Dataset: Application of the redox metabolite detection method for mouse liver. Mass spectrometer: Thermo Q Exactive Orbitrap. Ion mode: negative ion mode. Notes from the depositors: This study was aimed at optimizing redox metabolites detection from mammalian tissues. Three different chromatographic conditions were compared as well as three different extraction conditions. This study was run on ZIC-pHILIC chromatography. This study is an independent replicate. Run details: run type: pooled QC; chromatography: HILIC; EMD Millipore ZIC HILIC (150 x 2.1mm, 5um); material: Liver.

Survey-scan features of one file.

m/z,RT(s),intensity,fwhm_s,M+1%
91.022,11,9.5e5,8,-
116.929,14,8.4e5,24,-
135.971,14,6.6e5,14,-
115.076,18,4.0e5,9,-
91.022,23,9.9e5,20,-
94.981,24,2.3e6,12,-
115.076,26,3.9e5,11,-
137.941,34,3.3e5,6,4
137.941,40,2.7e5,8,-
76.970,40,2.2e5,35,-
121.030,43,3.4e5,6,-
137.941,46,2.6e5,11,-
115.076,56,3.8e5,9,-
94.981,61,2.5e6,39,-
394.965,62,6.4e5,2,-
76.970,64,2.3e5,47,-
89.024,65,2.4e5,11,-
89.024,70,2.4e5,30,-
91.022,82,1.0e6,24,-
121.030,88,3.2e5,36,-
135.945,94,4.8e5,11,-
135.971,97,7.6e5,89,-
137.941,97,1.8e5,11,-
857.524,106,1.6e5,11,48
747.522,106,1.6e5,9,50
810.533,106,1.3e5,11,50
885.555,107,4.7e5,9,55
834.532,107,1.5e5,9,58
762.513,109,5.3e5,15,44
738.511,109,2.2e5,16,54
764.528,109,2.1e5,15,45
894.591,110,1.1e5,15,-
298.943,112,1.3e6,6,4
870.592,112,2.2e5,19,-
766.545,112,1.9e5,19,54
840.546,112,1.4e5,16,56
892.577,112,1.3e5,10,47
842.562,113,1.0e6,16,50
866.561,113,9.9e5,16,51
844.576,113,4.8e5,18,49
422.997,113,2.0e5,9,22
280.236,113,1.4e5,15,-
375.249,115,2.5e5,12,14
379.007,115,1.7e5,9,16
818.560,115,2.0e6,18,48
820.574,115,8.2e5,22,41
115.076,115,3.8e5,24,-
846.593,115,3.4e5,21,54
816.544,115,2.2e5,16,46
792.545,115,1.3e5,19,59
374.245,116,1.1e6,10,-
91.022,116,1.0e6,39,-
239.060,116,2.1e5,24,-
87.045,116,1.6e5,59,-
408.981,116,1.6e5,9,18
364.991,116,1.5e5,8,14
153.997,116,1.3e5,15,-
871.596,116,1.1e5,18,-
226.018,121,2.0e5,10,13
619.292,121,1.0e5,12,-
599.321,122,1.3e5,13,-
258.008,122,9.8e4,8,16
584.358,124,3.7e5,15,-
480.310,124,1.8e5,15,25
321.044,125,2.1e5,9,17
580.327,125,1.4e5,13,29
585.362,125,1.3e5,15,-
498.290,127,1.9e5,12,-
121.030,127,3.3e5,27,-
452.279,127,2.0e5,14,25
582.343,127,1.3e5,13,36
556.327,130,8.7e5,15,31
115.077,130,4.1e5,22,-
409.237,130,2.0e5,16,19
212.002,130,1.2e5,10,-
135.971,131,7.2e5,25,-
135.945,131,4.2e5,13,5
76.970,131,2.5e5,19,-
89.024,131,2.4e5,63,-
94.981,137,2.6e6,86,-
514.285,137,4.9e5,12,29
120.999,142,1.7e5,6,-
172.098,145,2.3e5,6,-
115.076,146,6.2e5,6,-
121.030,146,3.4e5,26,-
414.097,146,3.0e5,5,26
155.986,146,2.3e5,6,-
309.101,146,1.1e5,5,16
254.698,146,9.8e4,4,-
91.022,148,1.0e6,20,-
94.981,158,2.5e6,6,-
91.022,162,1.0e6,26,-
115.076,162,3.6e5,6,-
120.999,162,1.4e5,17,-
135.971,166,8.5e5,41,-
148.994,166,6.2e5,39,-
116.929,166,1.8e5,6,-
222.982,166,1.5e5,60,-
121.030,169,3.5e5,9,-
115.076,171,3.5e5,6,-
